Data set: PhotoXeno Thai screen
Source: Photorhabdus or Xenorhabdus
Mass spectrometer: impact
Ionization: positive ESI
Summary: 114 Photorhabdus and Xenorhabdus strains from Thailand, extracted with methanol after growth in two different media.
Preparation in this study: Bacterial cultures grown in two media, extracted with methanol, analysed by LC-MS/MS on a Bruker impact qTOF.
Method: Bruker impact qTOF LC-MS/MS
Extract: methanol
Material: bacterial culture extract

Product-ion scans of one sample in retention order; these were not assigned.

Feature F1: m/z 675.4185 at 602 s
m/z, Intensity
95.084, 52
124.075, 57
129.101, 86
141.101, 59
143.081, 100
143.118, 257
171.113, 81
186.149, 157
187.109, 162
196.133, 443
197.136, 65
213.160, 55
214.145, 226
253.156, 140
258.145, 64
267.171, 1000
268.174, 116
271.168, 65
280.165, 52
284.197, 53
285.181, 358
286.185, 52
298.176, 94
326.243, 103
329.183, 149
342.239, 115
343.197, 50
356.255, 191
357.254, 54
370.233, 99
384.250, 516
385.252, 106
442.264, 70
483.316, 56
497.332, 139
568.358, 63

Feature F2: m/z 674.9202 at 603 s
m/z, Intensity
122.080, 55
129.101, 54
143.117, 155
171.112, 56
186.148, 91
187.108, 74
196.133, 167
214.144, 179
253.155, 104
267.170, 795
268.173, 130
271.166, 50
285.181, 400
286.183, 62
326.244, 151
329.181, 138
342.238, 98
356.254, 272
357.257, 59
370.234, 266
371.237, 56
384.249, 1000
385.252, 202
439.329, 65
442.264, 58
483.315, 138
484.320, 48
497.333, 494
498.335, 102
532.841, 70
552.412, 58
568.358, 295
568.859, 114
610.416, 66
665.921, 67
674.926, 118

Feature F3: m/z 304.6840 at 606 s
m/z, Intensity
105.069, 600
107.083, 297
129.098, 352
136.973, 414
139.087, 228
154.969, 248
161.062, 276
163.076, 234
179.117, 331
189.122, 269
193.127, 503
197.139, 221
205.118, 234
207.101, 276
209.127, 221
213.148, 221
216.087, 221
216.118, 221
222.149, 676
245.121, 379
245.142, 234
254.146, 297
259.156, 469
261.144, 248
265.183, 524
266.182, 441
278.693, 372
287.694, 441
288.191, 310
288.692, 241
289.176, 221
295.684, 1000
296.700, 462

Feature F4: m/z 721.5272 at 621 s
m/z, Intensity
265.175, 37
366.261, 856
367.265, 179
378.262, 1000
379.264, 225
380.268, 31
441.296, 38

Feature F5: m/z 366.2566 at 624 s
m/z, Intensity
105.032, 148
106.035, 34
115.053, 807
116.056, 107
129.101, 39
131.049, 114
143.049, 160
159.045, 159
178.078, 111
179.081, 30
187.039, 194
188.041, 35
190.078, 52
191.086, 1000
192.090, 154
193.100, 99
202.077, 103
203.085, 574
204.091, 126
205.100, 71
219.080, 668
220.086, 128
221.098, 36
229.066, 34
231.080, 199
232.084, 59
247.074, 86
253.179, 46
257.057, 33
265.086, 235
266.090, 75
293.083, 38
366.261, 160

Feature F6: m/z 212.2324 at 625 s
m/z, Intensity
96.043, 85
97.052, 85
98.059, 1000
99.063, 143
99.093, 79
102.952, 70
108.987, 76
109.988, 67
110.058, 115
112.024, 97
114.091, 283
115.058, 134
123.053, 82
125.073, 109
129.067, 70
130.062, 73
131.055, 106
134.033, 67
135.094, 73
138.127, 383
139.028, 85
139.986, 82
142.042, 149
142.125, 97
145.071, 85
154.075, 368
155.072, 88
162.968, 97
167.057, 88
170.055, 70
170.083, 85
183.148, 128
185.155, 67
190.078, 70
191.085, 97
192.096, 67

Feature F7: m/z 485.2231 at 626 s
m/z, Intensity
95.084, 189
104.069, 77
119.087, 79
122.082, 202
129.102, 286
143.157, 77
146.978, 117
175.077, 92
185.116, 97
187.050, 107
196.999, 153
199.128, 77
207.194, 110
215.118, 143
218.029, 92
221.094, 161
227.176, 89
253.118, 82
263.120, 84
281.048, 79
310.056, 71
312.153, 92
338.721, 77
341.112, 523
342.116, 92
353.266, 82
368.960, 77
373.741, 77
382.953, 102
383.083, 74
385.793, 79
395.215, 77
416.333, 71
445.231, 232
450.972, 92
485.226, 1000

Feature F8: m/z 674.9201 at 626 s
m/z, Intensity
143.117, 156
171.112, 65
186.149, 73
187.107, 78
196.133, 117
214.144, 109
253.155, 43
267.170, 845
268.172, 119
285.181, 501
286.183, 96
306.242, 86
326.243, 160
329.183, 109
349.142, 572
350.143, 153
356.255, 287
357.255, 64
370.232, 65
384.249, 1000
385.252, 151
389.132, 44
439.327, 64
442.265, 42
483.315, 84
497.333, 463
498.337, 107
532.845, 53
533.344, 60
568.358, 179
568.859, 118
569.361, 79
610.419, 45
665.922, 41
666.422, 42
674.923, 70

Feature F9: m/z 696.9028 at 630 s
m/z, Intensity
118.085, 58
132.101, 317
207.175, 54
209.176, 64
214.145, 61
267.167, 50
285.183, 54
292.263, 52
310.275, 85
326.267, 135
338.249, 98
338.267, 94
344.279, 178
345.289, 52
352.218, 77
356.279, 737
357.258, 50
357.283, 109
370.241, 60
375.253, 100
375.748, 62
378.259, 121
384.248, 157
385.258, 61
558.329, 64
560.319, 58
567.327, 72
586.928, 54
692.921, 77
693.435, 62
693.900, 1000
694.400, 685
694.452, 157
694.508, 52
694.900, 268
696.906, 590

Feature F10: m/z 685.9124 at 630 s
m/z, Intensity
124.075, 111
132.102, 82
143.118, 245
186.151, 101
196.133, 81
197.136, 81
201.122, 109
214.145, 255
228.167, 77
253.153, 91
267.172, 777
268.174, 180
272.160, 81
284.198, 86
285.181, 500
286.187, 76
338.265, 76
340.253, 166
356.253, 242
370.237, 116
375.251, 138
378.260, 223
384.249, 1000
385.250, 166
394.227, 99
400.249, 79
406.215, 79
497.335, 492
498.341, 99
544.339, 99
575.362, 112
575.880, 104
576.376, 101
579.347, 213
610.424, 122
685.916, 312

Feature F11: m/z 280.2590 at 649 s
m/z, Intensity
95.084, 211
105.032, 40
109.101, 86
115.054, 98
123.115, 33
142.041, 37
149.023, 180
155.061, 45
165.071, 37
190.077, 95
191.085, 595
192.093, 1000
193.097, 202
202.078, 246
203.084, 289
204.092, 133
205.101, 153
206.106, 34
219.080, 123
220.088, 902
221.092, 139
231.082, 33
235.113, 96
238.253, 219
239.258, 36
280.262, 35

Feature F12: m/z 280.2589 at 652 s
m/z, Intensity
95.084, 61
109.101, 44
115.054, 59
127.053, 44
128.062, 41
142.040, 61
143.046, 31
149.022, 168
155.058, 45
165.068, 32
178.078, 31
190.078, 75
191.085, 594
192.093, 913
193.096, 156
202.079, 192
203.085, 376
204.092, 149
205.101, 173
206.106, 40
219.079, 87
220.088, 1000
221.092, 163
231.079, 52
235.112, 111

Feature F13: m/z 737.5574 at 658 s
m/z, Intensity
132.101, 142
324.290, 36
352.285, 42
370.295, 186
371.297, 40
380.277, 1000
381.280, 205

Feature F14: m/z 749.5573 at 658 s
m/z, Intensity
380.277, 672
381.280, 128
392.277, 1000
393.280, 226

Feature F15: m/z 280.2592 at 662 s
m/z, Intensity
95.084, 366
96.087, 45
97.101, 82
105.033, 81
109.100, 163
115.053, 83
123.116, 56
128.062, 31
142.040, 53
155.060, 47
178.077, 47
190.077, 130
191.086, 678
192.093, 1000
193.096, 192
202.079, 228
203.085, 271
204.092, 159
205.100, 166
219.080, 73
220.089, 975
221.090, 169
231.079, 32
235.111, 72
238.253, 192

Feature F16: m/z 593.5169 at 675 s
m/z, Intensity
175.033, 44
303.100, 30
308.256, 1000
309.260, 203

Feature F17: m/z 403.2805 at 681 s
m/z, Intensity
95.083, 35
96.087, 40
108.076, 38
124.042, 32
132.100, 57
154.084, 163
170.048, 106
188.057, 42
196.094, 42
212.058, 32
293.208, 1000
294.212, 191
360.289, 45
380.246, 177
388.283, 74
398.260, 112
399.262, 36

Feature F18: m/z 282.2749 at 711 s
m/z, Intensity
95.083, 32
105.033, 102
115.053, 66
129.066, 30
142.041, 75
155.059, 57
180.081, 111
190.077, 49
191.085, 639
192.093, 893
193.097, 162
202.078, 184
203.085, 330
204.092, 137
205.100, 102
212.048, 30
219.081, 69
220.088, 1000
221.090, 156
231.081, 45
235.112, 85
240.269, 77

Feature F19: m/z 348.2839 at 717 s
m/z, Intensity
95.085, 64
100.998, 42
105.033, 42
107.084, 48
110.096, 54
116.963, 72
123.079, 42
124.037, 42
130.069, 52
136.971, 68
137.048, 56
139.977, 52
140.901, 56
144.043, 60
147.995, 52
158.027, 40
160.005, 62
162.036, 52
164.975, 52
167.000, 44
172.962, 40
174.044, 50
175.034, 54
178.000, 56
180.863, 42
194.119, 62
197.074, 50
211.061, 50
220.089, 66
263.156, 46
267.130, 50
291.161, 48
294.224, 44
303.098, 66
345.257, 56
348.287, 1000

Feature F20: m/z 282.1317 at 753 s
m/z, Intensity
192.094, 40
205.101, 37
207.092, 34
215.107, 73
220.088, 127
222.115, 278
223.120, 68
229.123, 141
231.120, 84
241.123, 169
242.129, 31
243.121, 146
252.126, 1000
253.129, 62
259.134, 38
264.127, 46

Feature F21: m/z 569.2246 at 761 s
m/z, Intensity
109.100, 14
129.988, 14
131.044, 12
133.084, 36
158.964, 22
175.033, 88
177.109, 14
217.041, 22
218.076, 21
219.899, 12
225.163, 21
226.949, 21
230.156, 16
249.091, 14
257.091, 13
262.918, 19
275.988, 15
289.029, 14
300.980, 12
308.116, 12
316.804, 14
354.796, 12
356.191, 16
368.917, 12
386.991, 14
411.329, 18
427.324, 19
442.744, 16
482.344, 15
495.390, 18
503.597, 23
529.846, 18
548.366, 15
565.238, 24
567.327, 25
569.229, 1000

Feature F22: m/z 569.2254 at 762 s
m/z, Intensity
101.004, 13
121.103, 15
133.082, 22
153.100, 16
175.035, 29
175.056, 12
176.035, 15
179.181, 10
190.920, 11
201.098, 12
203.981, 14
218.076, 11
219.208, 11
226.953, 14
252.872, 19
258.200, 11
259.102, 10
273.044, 15
289.196, 11
292.252, 16
294.938, 10
299.194, 10
314.235, 11
364.102, 11
427.250, 11
458.043, 11
504.309, 11
532.269, 17
537.857, 10
541.672, 11
549.484, 11
565.274, 26
565.411, 13
565.457, 16
566.275, 10
569.228, 1000

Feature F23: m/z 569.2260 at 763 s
m/z, Intensity
107.965, 11
118.049, 14
120.081, 13
121.100, 9
133.085, 10
135.119, 9
155.105, 11
158.964, 14
166.023, 9
170.098, 19
175.034, 40
176.035, 10
177.114, 13
184.889, 16
187.000, 11
212.948, 9
213.117, 13
226.951, 12
240.844, 10
247.850, 9
252.870, 9
268.227, 9
271.263, 11
286.994, 12
287.142, 11
289.274, 9
302.074, 9
320.930, 11
321.856, 9
340.258, 10
364.960, 10
385.190, 9
407.267, 11
462.182, 9
505.609, 9
569.230, 1000

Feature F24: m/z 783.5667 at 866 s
m/z, Intensity
301.141, 42
393.297, 1000
394.301, 212
395.303, 30
413.266, 536
414.269, 128

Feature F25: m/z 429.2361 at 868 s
m/z, Intensity
119.085, 90
129.057, 97
133.084, 75
142.099, 72
142.937, 82
156.001, 86
158.964, 985
159.964, 72
175.033, 186
179.003, 82
189.017, 86
191.007, 75
202.155, 72
224.879, 79
226.950, 1000
238.125, 82
239.206, 72
247.060, 90
253.188, 75
301.139, 90
311.303, 93
314.192, 75
325.331, 118
357.278, 75
359.266, 72
393.291, 351
394.256, 79
409.338, 75
425.283, 154
426.331, 140
426.378, 100
426.412, 111
427.210, 179
427.245, 204
427.342, 186
427.473, 90

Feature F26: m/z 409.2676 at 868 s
m/z, Intensity
135.003, 78
171.006, 142
175.035, 150
189.015, 348
301.141, 1000
302.142, 74
